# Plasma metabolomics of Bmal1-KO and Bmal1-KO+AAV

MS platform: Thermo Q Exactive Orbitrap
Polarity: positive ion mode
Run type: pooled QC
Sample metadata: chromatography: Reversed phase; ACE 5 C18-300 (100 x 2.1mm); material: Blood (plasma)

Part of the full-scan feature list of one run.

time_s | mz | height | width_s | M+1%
679 | 257.247 | 3.6e4 | 3 | -
679 | 297.239 | 3.4e4 | 3 | -
680 | 269.174 | 5.0e4 | 5 | -
680 | 229.180 | 3.3e4 | 6 | -
681 | 223.063 | 9.4e4 | 3 | -
681 | 134.045 | 2.6e5 | 3 | -
681 | 312.140 | 3.4e4 | 3 | -
682 | 223.132 | 1.2e5 | 3 | -
682 | 97.101 | 6.0e4 | 7 | -
682 | 203.200 | 2.3e5 | 3 | 12
682 | 185.189 | 1.2e5 | 3 | 13
682 | 341.156 | 6.6e4 | 4 | 19
682 | 336.201 | 3.0e4 | 4 | -
683 | 91.006 | 3.1e4 | 79 | -
684 | 183.138 | 2.4e5 | 6 | 12
684 | 221.190 | 4.1e4 | 3 | -
684 | 203.179 | 3.8e4 | 3 | -
685 | 81.521 | 3.4e5 | 1 | -
686 | 81.521 | 3.5e5 | 2 | -
686 | 267.156 | 3.5e4 | 22 | -
687 | 251.181 | 7.2e4 | 15 | -
687 | 285.130 | 2.8e4 | 4 | -
688 | 237.145 | 2.2e5 | 3 | 13
688 | 197.153 | 1.9e5 | 5 | 12
688 | 229.199 | 8.9e4 | 14 | -
688 | 165.163 | 5.1e4 | 5 | -
688 | 268.187 | 3.6e4 | 13 | -
688 | 201.184 | 3.1e5 | 3 | 14
688 | 134.045 | 2.3e5 | 3 | -
688 | 201.112 | 4.3e4 | 10 | -
689 | 81.521 | 3.5e5 | 5 | -
689 | 266.151 | 1.2e5 | 13 | -
690 | 273.253 | 3.0e4 | 13 | -
690 | 376.201 | 1.1e5 | 3 | 26
691 | 281.172 | 3.3e4 | 23 | -
692 | 269.208 | 6.9e4 | 3 | -
692 | 247.226 | 6.7e4 | 3 | -
692 | 152.947 | 3.6e4 | 248 | -
693 | 526.292 | 4.2e4 | 9 | -
693 | 331.247 | 3.2e4 | 4 | -
693 | 225.196 | 1.0e5 | 3 | 14
693 | 185.023 | 3.5e4 | 278 | -
695 | 223.096 | 1.0e5 | 4 | 13
695 | 317.195 | 4.4e4 | 3 | -
696 | 113.035 | 3.0e4 | 42 | -
697 | 301.074 | 1.2e5 | 3 | 19
697 | 111.541 | 7.9e4 | 171 | -
698 | 81.521 | 3.2e5 | 2 | -
698 | 244.190 | 8.4e4 | 4 | 16
699 | 115.112 | 1.2e5 | 11 | 10
699 | 343.295 | 8.0e4 | 3 | 25
699 | 227.163 | 2.8e5 | 3 | 13
699 | 249.145 | 9.3e4 | 4 | 17
699 | 183.091 | 4.0e4 | 2 | -
699 | 265.120 | 3.1e4 | 4 | -
699 | 365.277 | 2.9e4 | 3 | -
700 | 172.169 | 5.5e4 | 3 | -
700 | 251.126 | 5.4e4 | 5 | -
700 | 195.137 | 1.4e5 | 5 | 14
701 | 207.135 | 2.1e5 | 4 | 12
701 | 257.174 | 4.5e4 | 4 | -
701 | 167.143 | 2.6e5 | 4 | 13
701 | 149.132 | 4.3e4 | 6 | -
701 | 81.521 | 3.5e5 | 2 | -
702 | 486.362 | 3.3e4 | 3 | -
702 | 267.096 | 4.7e4 | 3 | -
702 | 398.310 | 3.4e4 | 3 | -
702 | 530.388 | 2.9e4 | 2 | -
702 | 442.337 | 3.5e4 | 3 | -
702 | 175.111 | 3.4e4 | 3 | -
702 | 246.168 | 3.2e4 | 3 | -
703 | 151.075 | 2.2e5 | 4 | 8
703 | 272.221 | 4.8e4 | 6 | -
705 | 81.521 | 3.2e5 | 3 | -
706 | 502.292 | 3.2e4 | 7 | -
707 | 255.231 | 7.3e4 | 4 | -
707 | 177.127 | 4.5e4 | 5 | -
707 | 81.070 | 2.5e5 | 4 | -
708 | 295.225 | 2.1e5 | 4 | 20
708 | 257.174 | 1.2e5 | 3 | 14
708 | 221.116 | 7.8e4 | 3 | -
708 | 283.189 | 3.7e4 | 4 | -
708 | 253.106 | 4.7e4 | 3 | -
709 | 353.229 | 1.7e5 | 4 | 20
709 | 313.236 | 1.6e5 | 4 | 19
709 | 255.158 | 3.1e5 | 3 | 15
709 | 170.125 | 3.5e4 | 7 | -
709 | 277.140 | 3.2e4 | 3 | -
710 | 272.185 | 1.2e5 | 3 | 18
710 | 235.130 | 5.5e4 | 6 | -
711 | 225.148 | 1.0e5 | 4 | 13
711 | 230.174 | 7.0e4 | 5 | -
711 | 348.201 | 6.7e4 | 3 | 22
714 | 229.125 | 3.1e4 | 3 | -
715 | 265.177 | 5.3e4 | 5 | -
715 | 502.292 | 4.1e4 | 6 | 35
715 | 243.195 | 5.9e4 | 3 | -
718 | 172.169 | 3.7e4 | 4 | -
718 | 81.521 | 2.9e5 | 2 | -
718 | 244.190 | 7.5e4 | 8 | -
719 | 304.175 | 2.6e5 | 3 | 17
719 | 113.060 | 2.2e5 | 4 | 7
719 | 309.130 | 1.6e5 | 3 | 19
719 | 287.148 | 7.1e4 | 3 | -
720 | 201.184 | 1.0e5 | 7 | -
720 | 216.922 | 3.3e4 | 99 | -
721 | 244.226 | 3.1e4 | 4 | -
721 | 114.558 | 6.4e4 | 1 | -
721 | 216.195 | 6.9e4 | 4 | -
722 | 222.155 | 3.4e4 | 5 | -
722 | 207.135 | 9.4e4 | 5 | -
723 | 81.521 | 3.3e5 | 3 | -
723 | 222.112 | 2.9e4 | 209 | -
723 | 90.977 | 6.6e4 | 196 | -
723 | 214.089 | 2.6e5 | 4 | 11
724 | 307.095 | 2.9e4 | 4 | -
724 | 267.194 | 3.8e4 | 5 | -
725 | 249.184 | 3.5e4 | 6 | -
725 | 81.521 | 3.1e5 | 2 | -
726 | 389.313 | 1.2e5 | 4 | 25
727 | 177.127 | 4.2e4 | 4 | -
727 | 81.521 | 3.4e5 | 3 | -
727 | 208.039 | 8.0e4 | 167 | -
727 | 258.205 | 4.7e4 | 5 | -
727 | 140.115 | 5.3e4 | 10 | -
728 | 216.195 | 6.1e4 | 3 | -
728 | 211.132 | 1.3e5 | 4 | 13
728 | 251.162 | 6.2e4 | 4 | -
728 | 233.114 | 5.0e4 | 4 | -
728 | 158.125 | 3.8e4 | 9 | -
728 | 229.179 | 3.0e5 | 3 | 11
728 | 241.179 | 1.9e5 | 4 | 15
728 | 190.107 | 4.3e4 | 3 | -
728 | 223.169 | 6.7e4 | 150 | -
729 | 190.098 | 3.0e4 | 4 | -
729 | 279.192 | 2.9e4 | 20 | -
730 | 172.169 | 1.3e5 | 3 | 12
730 | 255.158 | 5.6e4 | 4 | -
730 | 81.521 | 3.3e5 | 3 | -
731 | 193.973 | 4.0e4 | 115 | -
731 | 318.299 | 8.4e4 | 3 | 21
734 | 526.292 | 7.9e4 | 4 | 28
735 | 81.521 | 3.0e5 | 5 | -
735 | 183.138 | 2.0e5 | 25 | 12
735 | 229.179 | 1.2e5 | 3 | 11
735 | 209.189 | 9.1e4 | 6 | 17
735 | 186.221 | 4.6e4 | 3 | -
735 | 297.205 | 3.0e4 | 6 | -
736 | 181.085 | 2.4e5 | 3 | 11
736 | 219.137 | 2.3e5 | 3 | 16
736 | 203.106 | 2.9e4 | 3 | -
736 | 544.403 | 2.9e4 | 3 | -
736 | 277.179 | 1.9e5 | 3 | 22
736 | 262.143 | 6.9e4 | 3 | -
736 | 500.378 | 3.3e4 | 3 | -
736 | 328.211 | 3.2e4 | 3 | -
737 | 167.143 | 2.1e5 | 5 | -
737 | 149.132 | 4.7e4 | 7 | -
737 | 125.132 | 3.5e4 | 14 | -
737 | 263.161 | 5.3e4 | 11 | -
738 | 456.352 | 4.8e4 | 3 | -
738 | 271.190 | 8.5e4 | 3 | -
738 | 288.921 | 2.9e4 | 71 | -
739 | 293.172 | 4.5e4 | 5 | -
739 | 178.122 | 3.3e4 | 4 | -
739 | 333.166 | 5.5e4 | 3 | -
739 | 412.326 | 4.7e4 | 3 | -
740 | 376.201 | 6.0e4 | 5 | 27
740 | 81.521 | 2.7e5 | 2 | -
740 | 368.300 | 4.8e4 | 3 | -
740 | 227.200 | 1.3e5 | 3 | 14
741 | 502.292 | 4.5e4 | 5 | 30
741 | 520.338 | 4.0e4 | 12 | -
741 | 209.153 | 2.4e5 | 5 | 15
741 | 135.117 | 1.9e5 | 4 | 10
741 | 309.168 | 3.0e4 | 3 | -
742 | 317.135 | 2.8e4 | 3 | -
742 | 324.274 | 3.3e4 | 3 | -
745 | 526.292 | 9.4e4 | 4 | 33
745 | 219.195 | 3.9e4 | 3 | -
745 | 215.200 | 4.2e4 | 4 | -
745 | 149.096 | 4.1e4 | 334 | -
746 | 244.263 | 7.3e4 | 3 | -
746 | 217.122 | 5.2e4 | 3 | -
746 | 283.189 | 5.0e4 | 5 | -
746 | 288.252 | 8.6e4 | 3 | 20
748 | 81.521 | 2.9e5 | 2 | -
748 | 272.258 | 2.8e5 | 3 | 16
750 | 181.158 | 1.6e5 | 5 | 12
750 | 348.989 | 8.9e4 | 3 | -
750 | 350.986 | 8.6e4 | 3 | -
750 | 502.292 | 7.5e4 | 5 | 31
750 | 374.062 | 4.8e4 | 3 | -
750 | 174.992 | 2.9e4 | 3 | -
750 | 252.996 | 7.1e4 | 3 | -
750 | 98.984 | 4.2e4 | 3 | -
751 | 331.001 | 1.9e5 | 3 | 10
751 | 250.999 | 1.1e5 | 3 | -
751 | 129.127 | 2.9e5 | 4 | 8
751 | 372.065 | 4.2e4 | 3 | -
